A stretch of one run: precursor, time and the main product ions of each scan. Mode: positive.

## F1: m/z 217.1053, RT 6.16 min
[146.0410,118]|[146.9959,89]|[192.9625,114]|[193.9640,138]|[195.0142,244]|[195.0460,142]|[202.9522,85]|[213.0223,53]|[217.1072,1000]

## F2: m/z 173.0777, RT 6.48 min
[80.9534,78]|[84.9588,104]|[108.9197,101]|[131.0384,71]|[148.9622,78]|[149.9388,82]|[149.9809,75]|[162.9823,116]|[167.9538,93]|[169.9538,67]|[173.0782,1000]

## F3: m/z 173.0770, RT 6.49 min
[101.0863,110]|[109.0583,136]|[148.9759,208]|[149.9403,72]|[150.0119,242]|[155.9621,114]|[167.0197,127]|[167.9505,148]|[173.0782,1000]

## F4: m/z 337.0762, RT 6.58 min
[135.0416,115]|[151.0688,210]|[153.0049,120]|[161.0178,110]|[195.0152,130]|[197.0961,115]|[208.9682,185]|[209.0180,145]|[220.0022,105]|[220.0262,140]|[233.0691,90]|[268.0887,65]|[286.0440,135]|[295.0746,160]|[296.1527,220]|[298.0763,115]|[322.0641,55]|[331.2180,120]|[337.0757,1000]

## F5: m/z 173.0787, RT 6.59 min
[111.0788,135]|[120.9672,55]|[132.9701,55]|[135.9633,115]|[149.9402,105]|[149.9853,125]|[150.0167,140]|[153.0453,135]|[157.1258,120]|[163.8649,195]|[165.0074,100]|[167.0413,115]|[167.9524,85]|[167.9734,175]|[173.0747,1000]

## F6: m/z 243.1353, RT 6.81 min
[105.0359,83]|[143.0694,103]|[151.1500,75]|[185.0102,103]|[186.9445,75]|[193.0358,71]|[203.9748,103]|[208.0112,115]|[209.0399,91]|[209.1333,75]|[213.0392,87]|[220.0013,71]|[221.0764,59]|[227.1959,91]|[239.0768,83]|[243.1341,1000]

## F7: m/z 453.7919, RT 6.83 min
[89.0564,652]|[102.0533,391]|[139.0756,406]|[141.0453,420]|[167.0297,406]|[177.1091,580]|[196.1450,841]|[221.1608,406]|[232.0329,406]|[283.1778,420]|[295.0157,391]|[327.2752,594]|[337.2284,406]|[346.2221,406]|[348.2160,609]|[349.2309,464]|[365.2899,478]|[384.8557,406]|[389.2236,507]|[390.2136,377]|[393.2203,1000]|[415.2564,826]|[426.9041,435]|[435.3039,507]|[437.2346,522]|[442.7981,609]|[445.2909,493]|[445.8287,580]

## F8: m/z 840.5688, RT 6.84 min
[89.0598,154]|[133.0880,220]|[159.9938,101]|[165.0924,94]|[177.1130,101]|[237.1282,77]|[239.1464,70]|[246.1966,87]|[277.2193,101]|[352.9848,80]|[354.8347,164]|[359.2031,80]|[377.1667,115]|[395.0467,122]|[396.0151,115]|[442.8857,98]|[450.7458,91]|[474.6866,70]|[551.0892,84]|[574.7501,77]|[576.3472,77]|[585.8347,108]|[633.8860,66]|[772.3723,119]|[777.8071,80]|[823.5731,63]|[824.5349,66]|[840.5734,1000]

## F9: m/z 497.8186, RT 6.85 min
[89.0576,1000]|[113.1357,154]|[133.0838,327]|[134.0897,228]|[177.1104,173]|[186.1091,126]|[199.1211,142]|[208.1282,280]|[210.1166,378]|[221.1396,169]|[240.1178,154]|[276.1712,185]|[298.1793,138]|[300.9102,142]|[326.2000,134]|[334.9218,138]|[337.2398,224]|[340.2147,142]|[348.7306,157]|[349.1834,201]|[371.2285,138]|[433.7382,181]|[462.1488,154]|[478.8145,142]|[481.2589,205]|[489.3042,272]|[490.3068,177]|[495.2560,169]

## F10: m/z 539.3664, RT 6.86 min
[89.0590,423]|[133.0865,606]|[134.0919,165]|[144.0772,151]|[177.1130,393]|[185.0821,129]|[188.1049,265]|[221.1409,261]|[226.1279,129]|[230.1608,118]|[232.1461,224]|[243.1560,147]|[254.1396,287]|[284.8987,125]|[294.2146,121]|[326.2044,118]|[475.3036,121]|[477.7953,140]|[495.2593,121]|[507.4956,221]|[522.3498,177]|[525.3083,143]|[530.8560,287]|[531.3646,195]|[533.3384,346]|[533.8386,173]|[537.2713,136]|[537.3380,1000]

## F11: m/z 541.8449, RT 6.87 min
[89.0609,883]|[133.0567,178]|[133.0856,565]|[147.0830,355]|[166.0911,262]|[177.1125,1000]|[199.1250,271]|[210.1174,308]|[221.1389,351]|[232.1332,271]|[254.1462,252]|[259.2075,313]|[276.1628,224]|[315.7374,192]|[326.2130,229]|[359.0193,178]|[365.2707,262]|[373.6902,182]|[478.9500,173]|[507.5001,542]|[525.2770,323]|[526.2927,234]|[531.3616,509]|[531.8521,206]|[533.3013,238]|[533.3400,519]|[533.8283,280]|[540.3251,178]

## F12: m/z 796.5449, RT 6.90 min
[133.0927,78]|[140.0646,72]|[151.9827,69]|[212.1352,85]|[221.1400,62]|[277.2137,69]|[283.8869,85]|[309.1899,78]|[464.8863,65]|[576.3152,69]|[577.5244,101]|[585.3790,88]|[588.9881,69]|[610.0350,72]|[617.3122,62]|[627.7225,62]|[646.2636,72]|[652.7920,65]|[656.0714,72]|[678.1685,65]|[703.7793,62]|[705.0132,65]|[726.3647,82]|[726.4119,62]|[737.4772,95]|[743.0941,72]|[760.6711,62]|[796.5452,1000]

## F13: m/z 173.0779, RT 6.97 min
[79.0221,89]|[100.0258,89]|[143.9989,111]|[149.0063,108]|[149.9400,105]|[150.0103,58]|[152.0253,102]|[167.0208,89]|[173.0776,1000]

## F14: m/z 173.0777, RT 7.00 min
[83.0239,74]|[98.9702,77]|[138.1385,61]|[149.9424,112]|[150.0143,99]|[151.9294,54]|[153.0795,48]|[157.9669,64]|[167.9448,70]|[171.1123,61]|[173.0781,1000]

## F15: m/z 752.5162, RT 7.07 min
[87.0418,94]|[133.0823,78]|[183.1004,94]|[187.0287,78]|[210.1153,82]|[221.0318,78]|[223.0518,106]|[231.1861,106]|[251.9103,129]|[284.1949,141]|[327.1978,78]|[371.2339,106]|[438.7802,78]|[449.8437,94]|[466.8780,102]|[506.7001,141]|[527.9287,86]|[536.8675,98]|[537.9837,82]|[552.8243,102]|[557.3748,82]|[588.8998,82]|[609.9603,78]|[634.3163,129]|[661.4883,86]|[663.8067,98]|[720.4717,86]|[752.5159,1000]

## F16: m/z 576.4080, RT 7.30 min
[89.0594,95]|[121.0683,105]|[133.0854,122]|[164.0802,70]|[177.0415,84]|[183.0966,84]|[217.1772,81]|[219.1226,76]|[249.0341,68]|[257.1062,68]|[277.2170,97]|[282.1259,68]|[316.8625,76]|[321.2464,78]|[369.9720,89]|[422.9681,68]|[431.5228,73]|[447.2522,81]|[447.2973,84]|[453.3100,70]|[482.5801,70]|[525.2844,76]|[551.0485,73]|[559.3848,214]|[560.3582,73]|[560.3943,208]|[562.2999,76]|[576.4153,1000]

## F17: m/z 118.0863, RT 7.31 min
[117.0627,64]|[117.9305,64]|[118.0573,135]|[118.0855,1000]

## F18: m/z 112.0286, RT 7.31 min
[83.0601,93]|[84.0181,146]|[88.0224,104]|[90.0183,134]|[93.0200,299]|[94.0209,82]|[97.0101,153]|[98.0107,112]|[106.0152,220]|[107.0075,104]|[108.0463,112]|[109.9969,123]|[112.0264,1000]

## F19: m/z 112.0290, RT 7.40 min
[79.0691,120]|[89.9524,96]|[93.0235,108]|[97.0126,219]|[99.0179,105]|[106.0152,102]|[106.9600,62]|[107.0110,59]|[112.0282,1000]

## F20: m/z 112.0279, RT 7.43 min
[79.0212,71]|[84.0104,96]|[86.0142,93]|[88.0057,192]|[93.0206,1000]|[97.0099,681]|[97.0276,247]|[98.0106,184]|[98.0332,60]|[99.0190,775]|[101.0315,99]|[102.0229,154]|[105.9309,60]|[106.0129,618]|[106.0764,96]|[106.9626,66]|[107.0121,615]|[108.0098,121]|[109.0155,77]|[112.0266,632]

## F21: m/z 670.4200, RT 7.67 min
[171.0629,19]|[216.0984,13]|[243.1173,14]|[246.1116,12]|[331.1832,16]|[347.1527,14]|[419.2186,13]|[435.2191,16]|[463.2643,14]|[515.4774,14]|[597.3284,19]|[611.3279,13]|[638.9857,13]|[666.4578,14]|[667.4642,18]|[670.4221,1000]

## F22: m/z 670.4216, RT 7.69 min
[171.0633,15]|[188.0648,16]|[199.0876,19]|[200.0898,22]|[232.0898,30]|[243.1162,15]|[257.1363,26]|[331.1660,15]|[347.1604,14]|[435.2143,25]|[597.3245,23]|[667.4732,31]|[670.4239,1000]

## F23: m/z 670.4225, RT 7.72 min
[199.0900,19]|[233.1941,15]|[276.1154,15]|[419.2388,14]|[667.4774,41]|[668.4755,14]|[670.4222,1000]

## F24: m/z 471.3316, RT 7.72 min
[89.0575,271]|[113.1303,107]|[121.0741,110]|[122.0767,96]|[133.0866,649]|[147.0782,137]|[152.0574,96]|[165.0910,268]|[177.1147,127]|[209.0903,86]|[209.1194,289]|[221.1408,96]|[233.1897,271]|[239.0529,100]|[251.0813,89]|[277.2164,368]|[281.1452,120]|[315.1727,220]|[317.7193,110]|[323.7347,117]|[359.2048,1000]|[363.1302,93]|[365.9913,96]|[398.0401,86]|[412.1305,96]|[414.2352,107]|[423.2475,134]|[471.3377,722]

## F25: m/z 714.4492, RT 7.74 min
[147.0820,16]|[148.9655,14]|[180.1044,17]|[198.1096,15]|[201.0700,26]|[218.0502,16]|[227.1336,21]|[246.0844,15]|[259.1181,19]|[262.1051,14]|[271.1553,21]|[303.1590,15]|[359.2068,17]|[419.2275,21]|[435.2357,20]|[436.2257,15]|[479.2441,48]|[582.4125,15]|[641.3430,15]|[682.4209,17]|[694.4722,33]|[710.4970,34]|[711.0458,15]|[711.4802,50]|[712.4938,24]|[714.4481,1000]

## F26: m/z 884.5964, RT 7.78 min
[87.0461,43]|[131.0673,50]|[133.0856,77]|[135.0741,50]|[135.1188,89]|[147.0840,42]|[155.0693,40]|[193.1231,77]|[207.1403,43]|[233.1922,190]|[273.8714,40]|[277.2167,47]|[278.2194,42]|[304.2271,49]|[359.1892,40]|[425.8793,43]|[435.8449,52]|[485.2862,50]|[507.2889,94]|[596.8374,45]|[617.3833,59]|[843.9719,61]|[855.7519,50]|[855.8065,43]|[867.5482,52]|[868.5641,57]|[881.9601,45]|[884.5967,1000]

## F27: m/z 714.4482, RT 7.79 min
[143.0305,19]|[167.1100,25]|[187.0588,17]|[188.0656,18]|[199.0944,25]|[215.0918,17]|[232.0895,22]|[235.1982,21]|[243.1228,28]|[278.2067,16]|[366.6562,15]|[368.2729,19]|[375.2079,32]|[383.2153,20]|[389.9587,16]|[435.2208,29]|[463.1913,16]|[463.2541,30]|[531.1111,19]|[535.0790,17]|[607.3747,16]|[641.3453,33]|[656.6888,18]|[711.4284,19]|[711.5031,36]|[712.7034,17]|[712.7896,18]|[714.4484,1000]

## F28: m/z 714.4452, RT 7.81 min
[135.0871,14]|[149.1018,14]|[155.0719,18]|[171.0606,40]|[199.0953,21]|[215.0872,17]|[247.8078,17]|[262.8986,24]|[287.1055,13]|[287.1445,24]|[315.1874,14]|[346.9279,13]|[376.2048,12]|[391.1872,14]|[463.2529,26]|[479.2530,22]|[600.8046,13]|[658.2914,12]|[675.3416,15]|[694.4621,12]|[703.9333,15]|[710.5049,22]|[711.4952,35]|[714.4473,1000]

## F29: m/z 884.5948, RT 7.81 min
[115.0493,47]|[133.0840,85]|[135.0814,37]|[150.0642,40]|[159.0982,40]|[165.0874,37]|[177.1152,102]|[222.1383,58]|[233.1935,82]|[234.1928,62]|[259.2078,43]|[277.2117,203]|[437.9125,38]|[458.8344,40]|[520.8702,40]|[611.3231,43]|[628.7024,37]|[639.3923,38]|[761.1046,38]|[786.2072,45]|[809.6970,47]|[827.9236,40]|[844.0052,38]|[866.3457,38]|[867.5682,96]|[880.6069,52]|[881.1147,40]|[884.5927,1000]

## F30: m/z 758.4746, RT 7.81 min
[159.0594,23]|[177.0923,15]|[177.1143,16]|[188.0614,41]|[223.1432,22]|[229.1054,18]|[246.1055,18]|[271.1592,17]|[303.1478,20]|[309.1871,16]|[344.9818,15]|[347.1587,29]|[477.9190,21]|[479.2452,32]|[571.0818,16]|[683.2090,16]|[685.3770,45]|[685.4865,16]|[686.3405,16]|[687.4232,20]|[688.9011,23]|[700.3536,16]|[711.0599,16]|[716.7147,18]|[736.5501,16]|[754.5233,49]|[755.5298,73]|[758.4768,1000]

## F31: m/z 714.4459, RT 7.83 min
[171.0327,25]|[184.1003,17]|[188.0638,22]|[199.0940,24]|[202.0788,16]|[208.9464,18]|[215.0891,35]|[227.1264,24]|[232.0891,26]|[245.0988,20]|[246.1078,19]|[271.1510,17]|[287.1552,21]|[303.1444,20]|[375.1889,19]|[387.2271,20]|[435.2194,22]|[463.2546,34]|[464.2509,20]|[496.9360,19]|[551.0569,16]|[641.3513,25]|[642.3463,17]|[694.4677,16]|[710.4954,55]|[711.4983,28]|[712.4875,19]|[714.4462,1000]

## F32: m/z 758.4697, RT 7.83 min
[134.0978,21]|[155.0679,25]|[199.0921,44]|[200.0979,27]|[201.0696,19]|[233.1821,17]|[237.0712,19]|[243.1186,17]|[244.1403,20]|[260.1202,19]|[287.1499,27]|[308.0073,18]|[322.2361,19]|[331.1708,29]|[409.2095,23]|[479.2401,17]|[507.2706,30]|[540.5988,19]|[580.9609,17]|[685.3682,18]|[699.3962,19]|[738.5460,25]|[754.5138,25]|[754.5613,27]|[755.4592,19]|[755.5324,68]|[756.5341,40]|[758.4743,1000]

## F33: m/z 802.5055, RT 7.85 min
[116.0522,36]|[149.0571,37]|[155.0618,35]|[167.1068,30]|[171.0670,62]|[177.1064,35]|[185.0770,27]|[226.9545,29]|[273.0119,30]|[279.2182,54]|[303.1464,27]|[323.2525,35]|[346.9498,27]|[391.1928,59]|[436.2510,30]|[551.3132,40]|[595.3351,54]|[630.7912,29]|[647.4391,37]|[670.3872,28]|[729.4000,63]|[774.4390,33]|[782.4998,34]|[798.5509,108]|[799.4432,31]|[799.5560,90]|[800.4860,28]|[802.5024,1000]

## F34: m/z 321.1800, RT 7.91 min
[87.0406,139]|[125.0352,120]|[176.9956,109]|[181.0393,79]|[205.0343,124]|[220.9218,116]|[221.0660,52]|[231.0609,112]|[233.2143,139]|[251.0806,217]|[253.9756,105]|[256.1093,75]|[272.9386,90]|[277.0969,90]|[292.9829,71]|[317.9323,52]|[321.1830,1000]

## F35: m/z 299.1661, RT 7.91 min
[82.9486,117]|[131.9907,87]|[137.1340,67]|[149.0166,94]|[158.0175,37]|[162.9815,91]|[174.9795,84]|[182.0876,67]|[195.0163,84]|[204.9980,67]|[207.9702,40]|[241.2483,104]|[257.2450,70]|[258.9742,144]|[266.9619,81]|[277.0983,74]|[277.1524,101]|[277.9493,54]|[283.1739,128]|[293.8981,74]|[299.1693,1000]

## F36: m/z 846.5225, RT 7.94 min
[199.0934,45]|[223.9292,77]|[226.9102,93]|[234.1933,52]|[243.1167,113]|[257.1306,45]|[312.8866,72]|[331.1772,124]|[333.1637,52]|[384.0086,48]|[399.9017,63]|[524.2440,45]|[538.9604,45]|[542.9279,45]|[588.0616,52]|[611.3393,61]|[639.7722,54]|[691.6915,61]|[713.5217,50]|[748.9128,48]|[765.8514,45]|[773.4608,72]|[774.4534,68]|[775.4349,77]|[808.0037,197]|[842.5829,226]|[843.5932,115]|[846.5263,1000]

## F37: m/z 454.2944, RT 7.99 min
[119.0487,208]|[121.0636,264]|[128.9536,245]|[165.0936,509]|[171.0292,340]|[175.0924,264]|[177.1105,576]|[178.1160,264]|[191.0276,245]|[199.1346,264]|[217.1043,340]|[233.1848,283]|[254.1402,1000]|[265.0551,236]|[277.2153,708]|[287.1431,245]|[295.6888,274]|[333.1081,217]|[389.2122,528]|[398.9743,236]|[400.1775,274]|[407.1844,217]|[407.2153,377]|[430.8778,236]|[443.2909,226]|[445.2729,245]|[451.2936,896]|[452.2982,302]

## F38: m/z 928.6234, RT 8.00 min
[89.0597,139]|[119.0497,130]|[133.0877,188]|[150.0663,99]|[167.1059,130]|[192.1079,112]|[233.1848,224]|[247.9247,112]|[277.2159,175]|[315.1771,166]|[426.8165,94]|[499.1672,126]|[510.8021,90]|[542.3726,112]|[587.4045,121]|[599.8190,94]|[612.6709,130]|[624.7430,90]|[739.3712,94]|[756.6513,99]|[758.9927,130]|[789.9042,157]|[791.9295,94]|[792.0310,170]|[822.6780,99]|[872.0192,99]|[897.0117,108]|[928.6274,1000]

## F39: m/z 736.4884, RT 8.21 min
[87.0443,38]|[89.0610,159]|[91.0556,32]|[133.0862,172]|[160.1076,28]|[165.0923,131]|[167.1064,28]|[211.1333,61]|[233.1907,244]|[239.1366,44]|[253.1467,35]|[259.2113,47]|[277.2160,99]|[278.2163,89]|[307.1777,44]|[317.0790,37]|[321.2502,50]|[366.2682,34]|[451.9081,43]|[491.2418,29]|[521.8472,32]|[602.8452,31]|[667.1823,27]|[677.5279,35]|[691.4583,42]|[699.5123,27]|[720.4641,28]|[736.4835,1000]

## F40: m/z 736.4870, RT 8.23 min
[89.0600,138]|[91.0514,92]|[118.0882,86]|[121.0648,286]|[131.0726,79]|[133.0842,148]|[163.0679,105]|[163.1113,174]|[177.1123,181]|[218.1781,95]|[233.1838,243]|[234.1924,132]|[247.2071,86]|[255.1567,79]|[265.1500,79]|[277.2170,605]|[278.2209,102]|[285.1756,69]|[331.1620,99]|[371.2210,122]|[385.2224,79]|[399.9706,76]|[403.1927,69]|[405.8896,118]|[430.8372,115]|[608.4921,79]|[653.9509,76]|[736.4868,1000]

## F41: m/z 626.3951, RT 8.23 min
[117.0894,16]|[123.0758,18]|[155.0687,34]|[171.0618,17]|[174.0500,23]|[175.0874,16]|[177.1050,19]|[199.1004,32]|[200.0991,19]|[201.0859,25]|[202.0886,16]|[233.1957,17]|[287.1631,16]|[332.1720,16]|[345.9548,16]|[359.2051,25]|[376.2027,15]|[420.2375,17]|[491.9850,19]|[561.8386,17]|[581.9275,16]|[596.9745,27]|[606.4456,23]|[611.6287,19]|[623.2169,16]|[623.4400,47]|[624.0275,16]|[626.3952,1000]

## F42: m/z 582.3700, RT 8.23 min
[89.0589,20]|[121.0658,21]|[134.0884,13]|[143.1494,15]|[155.0634,34]|[164.1044,21]|[172.0699,18]|[174.0519,16]|[177.1133,20]|[196.9633,13]|[199.1002,22]|[200.0921,22]|[221.1409,14]|[246.1105,18]|[250.0862,19]|[261.0879,13]|[303.1187,15]|[347.1694,22]|[348.1743,19]|[350.8805,14]|[356.9273,17]|[446.0378,16]|[455.0263,17]|[531.9858,27]|[533.1186,19]|[557.2219,15]|[579.4063,34]|[582.3680,1000]

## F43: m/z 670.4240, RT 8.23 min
[165.0867,34]|[167.1028,22]|[183.0954,26]|[185.0817,20]|[187.9441,21]|[191.1217,35]|[199.1021,22]|[229.1050,24]|[232.0955,33]|[243.1219,61]|[244.1096,35]|[246.1158,22]|[269.0357,29]|[290.1453,20]|[355.0702,22]|[423.2039,20]|[435.2052,24]|[507.1337,22]|[522.0044,21]|[537.3063,20]|[581.0731,22]|[597.3243,56]|[599.0394,26]|[663.4554,23]|[667.3926,24]|[667.4716,23]|[668.4224,21]|[670.4247,1000]

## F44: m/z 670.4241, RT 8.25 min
[127.0330,20]|[155.0751,36]|[158.0698,22]|[171.0736,32]|[199.0944,34]|[215.0864,23]|[216.0992,27]|[234.9649,24]|[278.2219,22]|[287.1467,19]|[288.1396,23]|[290.9163,21]|[321.0496,21]|[333.9522,21]|[391.1928,26]|[392.1938,21]|[483.2804,19]|[487.9857,21]|[498.8503,26]|[548.6213,18]|[549.8395,19]|[569.1418,18]|[597.3218,51]|[624.3580,22]|[666.8897,19]|[667.4755,48]|[668.4182,25]|[670.4226,1000]

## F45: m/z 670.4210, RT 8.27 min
[121.0640,22]|[124.0771,25]|[155.0674,15]|[156.0733,22]|[205.1136,15]|[211.1367,16]|[232.0894,21]|[243.1134,28]|[245.0960,14]|[274.1317,18]|[303.1377,16]|[375.8255,19]|[384.8999,20]|[392.1912,15]|[419.2482,24]|[419.9347,17]|[435.2064,27]|[506.7276,16]|[597.3246,41]|[599.3474,20]|[613.6924,20]|[629.9139,15]|[656.8148,16]|[666.4725,38]|[667.0028,17]|[667.4642,29]|[668.4116,20]|[670.4237,1000]

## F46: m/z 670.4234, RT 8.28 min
[90.0640,18]|[133.0835,32]|[167.0182,17]|[171.0660,22]|[174.0365,17]|[199.0937,49]|[234.1872,29]|[243.1245,20]|[259.1169,16]|[260.0785,20]|[260.1207,22]|[287.1538,21]|[288.1567,25]|[303.1413,17]|[331.1768,17]|[333.2347,17]|[347.1737,23]|[375.2075,24]|[402.8257,18]|[414.9321,16]|[538.3111,21]|[597.3411,28]|[667.2839,18]|[667.4092,20]|[667.4872,20]|[668.3623,27]|[668.4722,23]|[670.4226,1000]

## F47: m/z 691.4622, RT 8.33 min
[89.0625,473]|[117.0913,136]|[121.0628,125]|[131.0765,163]|[133.0843,201]|[135.0925,185]|[177.1116,500]|[207.1281,136]|[211.1171,125]|[233.1884,212]|[234.1818,147]|[256.1628,136]|[259.2035,147]|[263.1540,141]|[277.2196,288]|[321.2439,255]|[448.7476,196]|[458.0376,130]|[503.7819,130]|[533.8354,125]|[563.9234,136]|[579.3543,147]|[580.3320,168]|[638.8201,152]|[643.7902,136]|[661.9534,147]|[675.3171,179]|[691.4719,1000]

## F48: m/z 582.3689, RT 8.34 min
[89.0601,39]|[127.0390,43]|[166.0800,31]|[171.0658,42]|[199.0749,21]|[233.0411,19]|[248.1142,21]|[262.1002,31]|[275.1305,19]|[275.9524,19]|[310.8862,21]|[331.1703,29]|[342.8337,23]|[350.9467,22]|[352.8445,21]|[360.9788,43]|[375.2106,19]|[429.8004,27]|[490.9237,25]|[491.2667,19]|[523.2824,39]|[574.8802,45]|[578.9525,27]|[579.3109,24]|[579.4225,40]|[580.3235,27]|[580.4787,22]|[582.3677,1000]

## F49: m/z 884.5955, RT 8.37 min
[87.0419,70]|[105.0701,63]|[118.9663,50]|[133.0845,80]|[149.0931,80]|[149.1316,52]|[177.1087,74]|[191.1010,52]|[233.1916,159]|[234.1957,65]|[277.2202,83]|[278.2169,54]|[279.2239,50]|[309.1562,61]|[316.9259,67]|[355.7543,57]|[371.2237,57]|[375.1571,48]|[397.2018,50]|[408.0014,50]|[662.8340,46]|[780.5223,59]|[843.9626,48]|[844.0077,48]|[867.6009,143]|[868.5739,70]|[879.6830,48]|[884.5905,1000]

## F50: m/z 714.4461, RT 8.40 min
[91.0560,26]|[121.0617,26]|[133.0889,29]|[161.0226,25]|[171.0608,71]|[172.0513,30]|[199.0898,57]|[215.0952,25]|[232.0904,33]|[233.1908,27]|[245.1385,38]|[287.1478,36]|[375.1941,37]|[391.1913,47]|[433.0267,28]|[435.2097,25]|[456.8196,45]|[463.2591,48]|[485.9029,34]|[577.9510,33]|[615.8071,28]|[642.3548,39]|[664.9579,46]|[665.2459,27]|[710.4853,61]|[711.2932,27]|[712.5158,25]|[714.4489,1000]

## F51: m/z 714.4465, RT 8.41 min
[151.0706,27]|[156.0759,21]|[211.1214,32]|[232.1061,21]|[235.2093,23]|[243.1192,26]|[262.0941,22]|[278.2310,29]|[288.1483,26]|[333.8752,28]|[354.9092,26]|[391.1948,33]|[419.2196,20]|[435.2387,21]|[481.9405,20]|[549.8491,20]|[594.2158,30]|[605.9987,24]|[616.7898,22]|[620.8869,22]|[622.8874,22]|[641.3564,20]|[670.1566,34]|[680.6792,21]|[710.0919,22]|[710.4850,65]|[711.4999,47]|[714.4486,1000]

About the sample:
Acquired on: maXis 4G
Run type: blank
Title: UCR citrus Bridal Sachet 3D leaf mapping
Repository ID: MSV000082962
